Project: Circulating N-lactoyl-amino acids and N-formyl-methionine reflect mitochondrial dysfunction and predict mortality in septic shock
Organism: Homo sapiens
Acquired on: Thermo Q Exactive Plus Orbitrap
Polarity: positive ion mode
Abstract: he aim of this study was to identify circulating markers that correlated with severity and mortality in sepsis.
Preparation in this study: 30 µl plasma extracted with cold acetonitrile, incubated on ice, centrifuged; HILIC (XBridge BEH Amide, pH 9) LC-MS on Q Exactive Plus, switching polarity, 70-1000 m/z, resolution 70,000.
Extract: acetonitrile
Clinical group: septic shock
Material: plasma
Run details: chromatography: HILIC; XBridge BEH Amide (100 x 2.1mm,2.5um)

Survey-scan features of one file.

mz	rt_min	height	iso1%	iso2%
540.152	4.56	7.4e4	-	-
782.568	4.56	7.3e4	-	-
859.798	4.56	6.4e4	-	-
117.066	4.56	5.9e4	-	-
183.076	4.56	5.7e4	-	-
585.270	4.56	5.3e4	-	-
398.253	4.56	5.3e4	-	-
676.210	4.56	5.2e4	-	-
224.113	4.58	9.9e5	-	-
295.151	4.58	8.3e5	-	-
580.144	4.58	3.5e5	33	-
574.136	4.58	3.4e5	29	-
194.022	4.58	2.9e5	-	-
685.231	4.58	2.6e5	-	-
151.058	4.58	2.5e5	-	-
273.169	4.58	2.3e5	-	-
306.001	4.58	6.0e4	-	-
82.052	4.58	5.0e4	-	-
338.236	4.60	9.1e5	-	-
262.038	4.60	3.4e5	-	-
935.316	4.60	1.1e5	-	-
82.945	4.60	9.2e4	-	-
273.121	4.64	8.3e5	-	-
145.099	4.64	2.6e5	-	-
313.143	4.64	2.0e5	-	-
284.166	4.64	1.5e5	-	-
96.078	4.64	1.1e5	-	-
315.105	4.64	8.6e4	-	-
247.201	4.66	7.2e5	-	-
553.207	4.66	6.9e5	23	-
374.225	4.66	5.4e5	-	-
627.167	4.66	2.2e5	-	-
73.088	4.66	1.5e5	-	-
92.037	4.66	1.5e5	-	-
158.040	4.66	1.3e5	-	-
166.083	4.67	8.0e5	-	-
262.178	4.67	2.7e5	-	-
176.091	4.67	2.2e5	-	-
106.065	4.67	1.8e5	-	-
283.162	4.69	9.2e5	-	-
118.128	4.69	6.4e5	-	-
492.191	4.69	1.7e5	-	-
474.180	4.69	1.5e5	-	-
144.097	4.71	3.5e5	-	-
118.064	4.71	3.0e5	-	-
220.021	4.71	2.0e5	-	-
118.073	4.73	7.9e5	-	-
118.102	4.73	6.9e5	-	-
118.068	4.73	5.9e5	-	-
118.106	4.73	4.8e5	-	-
118.073	4.73	3.2e5	-	-
110.071	4.75	2.3e5	-	-
204.087	4.75	1.5e5	-	-
178.086	4.75	1.4e5	-	-
717.253	4.75	1.0e5	-	-
778.862	4.75	6.9e4	-	-
91.054	4.77	9.9e5	11	-
226.045	4.77	8.0e5	9	-
958.934	4.77	6.2e5	36	-
251.196	4.77	5.2e5	-	-
177.134	4.77	4.3e5	-	-
104.992	4.77	1.7e5	-	-
201.160	4.77	1.4e5	-	-
800.844	4.77	1.4e5	-	-
103.054	4.77	1.1e5	-	-
449.005	4.77	9.8e4	-	-
246.094	4.79	5.8e5	-	-
95.049	4.79	5.4e5	-	-
228.010	4.79	4.9e5	-	-
433.031	4.79	3.4e5	-	-
204.063	4.79	2.8e5	-	-
427.023	4.79	2.7e5	-	-
121.065	4.79	2.6e5	-	-
94.065	4.79	2.2e5	-	-
258.108	4.79	2.1e5	-	-
183.078	4.79	2.1e5	-	-
307.026	4.79	2.0e5	-	-
799.108	4.79	1.5e5	-	-
107.049	4.79	1.5e5	-	-
243.984	4.79	1.4e5	-	-
613.093	4.79	8.5e4	-	-
109.065	4.79	5.4e4	-	-
277.115	4.81	6.4e5	-	-
241.079	4.81	5.7e5	11	-
118.122	4.81	4.1e5	-	-
408.073	4.81	3.3e5	-	-
247.078	4.81	3.1e5	-	-
219.097	4.81	2.6e5	-	-
176.011	4.81	2.1e5	-	-
90.091	4.81	1.5e5	-	-
246.108	4.81	1.2e5	-	-
413.083	4.81	1.1e5	-	-
279.157	4.81	1.1e5	-	-
116.047	4.81	1.1e5	-	-
116.106	4.81	1.0e5	-	-
220.165	4.81	1.0e5	-	-
390.104	4.81	8.4e4	-	-
101.071	4.81	7.5e4	-	-
281.030	4.81	6.1e4	-	-
636.086	4.81	5.7e4	-	-
103.087	4.83	8.6e5	-	-
122.081	4.83	5.4e5	-	-
196.108	4.83	4.8e5	-	-
391.101	4.83	3.4e5	-	-
180.088	4.83	3.1e5	-	-
114.066	4.83	2.9e5	-	-
245.947	4.83	2.5e5	-	-
139.052	4.83	2.2e5	-	-
486.186	4.83	2.1e5	-	-
159.113	4.83	1.8e5	-	-
93.057	4.83	1.1e5	-	-
134.060	4.83	1.0e5	-	-
332.188	4.83	9.0e4	-	-
509.175	4.83	8.5e4	-	-
183.124	4.83	7.2e4	-	-
349.072	4.83	7.1e4	-	-
257.053	4.83	6.6e4	-	-
82.945	4.83	6.4e4	-	-
205.086	4.83	5.0e4	-	-
383.057	4.83	4.8e4	-	-
323.000	4.83	4.7e4	-	-
110.060	4.85	9.5e5	-	-
169.058	4.85	5.8e5	-	-
201.984	4.85	5.7e5	-	-
80.049	4.85	5.3e5	-	-
244.079	4.85	5.2e5	-	-
277.175	4.85	4.8e5	-	-
196.023	4.85	4.3e5	-	-
350.084	4.85	4.3e5	15	-
129.066	4.85	4.2e5	-	-
174.087	4.85	4.1e5	-	-
147.076	4.85	2.7e5	-	-
299.157	4.85	2.6e5	-	-
136.043	4.85	2.4e5	-	-
152.070	4.85	2.4e5	-	-
345.129	4.85	2.3e5	-	-
260.070	4.85	1.8e5	-	-
475.170	4.85	1.3e5	-	-
223.965	4.85	1.3e5	-	-
144.009	4.85	9.9e4	-	-
307.095	4.85	9.4e4	-	-
128.107	4.85	7.9e4	-	-
221.075	4.85	7.6e4	-	-
309.137	4.85	6.9e4	-	-
92.049	4.85	6.8e4	-	-
328.102	4.85	6.8e4	-	-
112.050	4.85	6.3e4	-	-
187.107	4.85	5.9e4	-	-
171.112	4.85	5.5e4	-	-
760.582	4.85	4.9e4	-	-
203.980	4.85	4.9e4	-	-
445.181	4.87	1.6e5	-	-
115.061	4.87	1.2e5	-	-
366.058	4.87	1.2e5	-	-
319.062	4.87	8.3e4	-	-
255.159	4.87	7.6e4	-	-
946.836	4.87	5.9e4	-	-
121.012	4.87	5.2e4	-	-
222.097	4.87	4.8e4	-	-
295.151	4.89	6.1e5	20	-
894.939	4.89	2.9e5	25	-
74.024	4.89	1.3e5	-	-
273.169	4.89	1.3e5	-	-
98.035	4.89	1.2e5	-	-
188.103	4.89	1.0e5	-	-
390.248	4.89	1.0e5	-	-
303.112	4.89	1.0e5	-	-
162.050	4.89	9.3e4	-	-
198.052	4.89	6.8e4	-	-
398.033	4.91	7.1e5	-	-
121.040	4.91	6.3e5	-	-
251.036	4.91	5.9e5	-	-
130.050	4.91	5.3e5	-	-
523.047	4.91	4.8e5	-	-
420.014	4.91	4.6e5	-	-
218.053	4.91	4.6e5	-	-
228.098	4.91	4.1e5	-	-
243.101	4.91	4.1e5	-	-
319.107	4.91	3.7e5	16	-
158.081	4.91	3.6e5	-	-
104.082	4.91	3.5e5	-	-
212.103	4.91	3.4e5	-	-
108.011	4.91	3.1e5	-	-
315.104	4.91	2.8e5	-	-
273.018	4.91	2.7e5	-	-
167.048	4.91	2.6e5	-	-
262.165	4.91	2.3e5	-	-
773.075	4.91	1.9e5	-	-
545.029	4.91	1.8e5	-	-
163.978	4.91	1.5e5	-	-
127.021	4.91	1.5e5	-	-
924.857	4.91	1.5e5	-	-
125.071	4.91	1.3e5	-	-
311.125	4.91	1.3e5	-	-
143.049	4.91	1.2e5	-	-
202.100	4.91	1.2e5	-	-
221.161	4.91	1.0e5	-	-
567.011	4.91	9.7e4	-	-
127.019	4.91	9.1e4	-	-
254.138	4.91	8.9e4	-	-
234.027	4.91	8.1e4	-	-
155.081	4.91	7.9e4	-	-
321.010	4.91	6.7e4	-	-
400.028	4.91	6.6e4	-	-
186.076	4.91	6.5e4	-	-
422.010	4.91	6.3e4	-	-
692.023	4.91	5.0e4	-	-
85.028	4.93	6.7e5	-	-
114.055	4.93	4.0e5	-	-
441.996	4.93	2.7e5	-	-
293.136	4.93	2.7e5	-	-
218.059	4.93	2.4e5	-	-
295.000	4.93	2.3e5	-	-
260.083	4.93	1.5e5	-	-
475.063	4.93	1.5e5	-	-
463.979	4.93	1.3e5	-	-
381.105	4.93	1.2e5	-	-
145.134	4.93	1.2e5	-	-
174.014	4.93	1.0e5	-	-
171.981	4.93	9.9e4	-	-
200.997	4.93	9.1e4	-	-
201.033	4.93	8.6e4	-	-
215.096	4.93	7.5e4	-	-
588.992	4.93	7.3e4	-	-
120.102	4.93	7.0e4	-	-
331.002	4.93	6.6e4	-	-
435.988	4.93	6.3e4	-	-
174.033	4.93	5.3e4	-	-
171.076	4.95	4.4e5	-	-
185.960	4.95	3.1e5	-	-
316.982	4.95	2.9e5	-	-
95.024	4.95	1.7e5	-	-
113.035	4.95	1.7e5	-	-
305.124	4.95	1.6e5	-	-
291.120	4.95	1.4e5	-	-
350.049	4.95	1.4e5	-	-
294.154	4.95	9.3e4	-	-
316.137	4.95	9.2e4	-	-
332.956	4.95	7.6e4	-	-
140.002	4.95	6.7e4	-	-
321.202	4.97	7.1e5	-	-
205.121	4.97	6.1e5	-	-
145.049	4.97	4.6e5	-	-
586.358	4.97	3.1e5	-	-
104.992	4.97	2.5e5	-	-
324.220	4.97	2.4e5	-	-
199.001	4.97	1.8e5	-	-
357.278	4.97	1.4e5	-	-
391.283	4.97	1.1e5	-	-
84.081	4.99	9.5e5	11	-
892.923	4.99	3.6e5	-	-
146.081	4.99	2.1e5	-	-
208.140	4.99	1.8e5	-	-
608.311	4.99	1.0e5	-	-
181.028	4.99	8.7e4	-	-
242.078	4.99	8.4e4	-	-
116.064	5.01	6.3e5	-	-
262.069	5.01	3.5e5	-	-
167.031	5.01	3.4e5	-	-
363.089	5.01	3.3e5	-	-
100.112	5.01	3.0e5	-	-
167.074	5.01	3.0e5	-	-
815.815	5.01	2.9e5	-	-
914.905	5.01	2.6e5	-	-
268.089	5.01	1.8e5	-	-
347.094	5.01	1.5e5	-	-
329.157	5.01	8.8e4	-	-
162.112	5.01	7.9e4	-	-
591.313	5.01	7.7e4	-	-
82.945	5.01	6.3e4	-	-
156.042	5.03	7.2e5	-	-
228.086	5.03	7.1e5	-	-
95.060	5.03	5.3e5	-	-
160.037	5.03	4.9e5	-	-
359.124	5.03	2.4e5	-	-
138.068	5.03	2.1e5	-	-
508.148	5.03	1.7e5	-	-
430.161	5.03	1.7e5	-	-
197.090	5.03	1.6e5	-	-
251.136	5.03	1.1e5	-	-
85.040	5.03	7.1e4	-	-
267.120	5.05	6.3e5	-	-
175.108	5.05	4.5e5	-	-
204.030	5.05	3.8e5	-	-
231.134	5.05	3.3e5	-	-
212.103	5.05	3.2e5	-	-
408.073	5.05	2.4e5	-	-
281.067	5.05	2.1e5	-	-
265.104	5.05	1.6e5	-	-
258.144	5.05	1.4e5	-	-
307.064	5.05	1.3e5	-	-
501.198	5.05	1.3e5	-	-
71.062	5.05	1.0e5	-	-
219.084	5.05	9.6e4	-	-
386.123	5.05	8.2e4	-	-
211.069	5.07	1.1e6	-	-
224.113	5.07	8.9e5	13	-
799.842	5.07	6.7e5	26	-
80.049	5.07	5.1e5	-	-
230.133	5.07	3.9e5	-	-
203.042	5.07	3.3e5	-	-
397.163	5.07	3.0e5	-	-
98.060	5.07	2.9e5	-	-
215.060	5.07	2.1e5	-	-
131.081	5.07	2.0e5	-	-
160.108	5.07	1.6e5	-	-
219.047	5.07	1.5e5	-	-
189.087	5.07	1.4e5	-	-
71.073	5.07	1.1e5	-	-
255.095	5.07	1.0e5	-	-
221.042	5.09	8.6e5	-	-
203.060	5.09	2.7e5	-	-
282.101	5.09	2.1e5	-	-
145.097	5.09	2.1e5	-	-
263.056	5.09	2.1e5	-	-
477.212	5.09	2.0e5	-	-
653.244	5.09	1.7e5	-	-
212.040	5.09	1.6e5	-	-
540.152	5.09	1.6e5	-	-
113.071	5.09	1.4e5	-	-
103.050	5.09	1.4e5	-	-
979.904	5.09	1.2e5	-	-
214.082	5.09	1.1e5	-	-
541.083	5.09	1.1e5	-	-
262.085	5.09	1.1e5	-	-
199.069	5.09	9.6e4	-	-
268.072	5.09	9.4e4	-	-
359.134	5.09	9.3e4	-	-
89.071	5.09	8.9e4	-	-
173.092	5.11	8.6e5	-	-
186.112	5.11	8.5e5	-	-
182.048	5.11	8.1e5	-	-
118.122	5.11	7.8e5	-	-
389.135	5.11	6.8e5	-	-
383.115	5.11	6.6e5	16	-
264.090	5.11	5.0e5	-	-
221.063	5.11	4.1e5	-	-
158.067	5.11	3.9e5	-	-
157.097	5.11	3.2e5	-	-
174.087	5.11	2.8e5	-	-
84.044	5.11	2.7e5	-	-
261.088	5.11	2.0e5	-	-
174.124	5.11	2.0e5	-	-
187.071	5.11	1.7e5	-	-
414.299	5.11	1.5e5	-	-
245.149	5.11	1.5e5	-	-
144.982	5.11	1.5e5	-	-
519.102	5.11	1.3e5	-	-
150.091	5.11	1.2e5	-	-
168.102	5.11	1.2e5	-	-
189.094	5.11	1.1e5	-	-
200.066	5.11	1.1e5	-	-
786.598	5.11	9.4e4	-	-
224.095	5.11	8.6e4	-	-
222.079	5.11	6.2e4	-	-
782.565	5.11	5.9e4	-	-
190.058	5.13	1.0e6	-	-
183.086	5.13	8.4e5	-	-
148.097	5.13	7.7e5	-	-
280.104	5.13	5.9e5	-	-
194.117	5.13	4.3e5	-	-
225.046	5.13	4.1e5	-	-
161.128	5.13	3.5e5	-	-
300.130	5.13	3.2e5	-	-
126.066	5.13	3.0e5	-	-
201.098	5.13	2.9e5	-	-
240.095	5.13	2.9e5	-	-
99.044	5.13	2.4e5	-	-
215.999	5.13	2.3e5	-	-
220.069	5.13	2.2e5	-	-
395.155	5.13	2.1e5	-	-
129.054	5.13	2.0e5	-	-
227.083	5.13	1.6e5	-	-
626.352	5.13	1.4e5	-	-
236.095	5.13	1.4e5	-	-
558.162	5.13	1.3e5	-	-
110.084	5.13	1.3e5	-	-
111.044	5.13	1.2e5	-	-
83.049	5.13	1.1e5	-	-
348.104	5.13	1.1e5	-	-
795.889	5.13	9.9e4	-	-
654.227	5.13	7.9e4	-	-
92.037	5.13	6.6e4	-	-
830.260	5.13	6.2e4	-	-
115.050	5.14	1.1e6	-	-
272.076	5.14	9.6e5	-	-
156.077	5.14	9.6e5	6	10
165.055	5.14	7.8e5	12	-
150.077	5.14	7.1e5	-	-
397.121	5.14	6.2e5	-	-
147.076	5.14	5.7e5	16	-
333.144	5.14	4.6e5	24	-
110.071	5.14	4.5e5	-	-
155.042	5.14	3.4e5	-	-
111.055	5.14	3.4e5	-	-
204.086	5.14	3.3e5	-	-
119.016	5.14	2.9e5	-	-
275.081	5.14	2.6e5	-	-
396.126	5.14	2.0e5	-	-
133.032	5.14	1.9e5	-	-
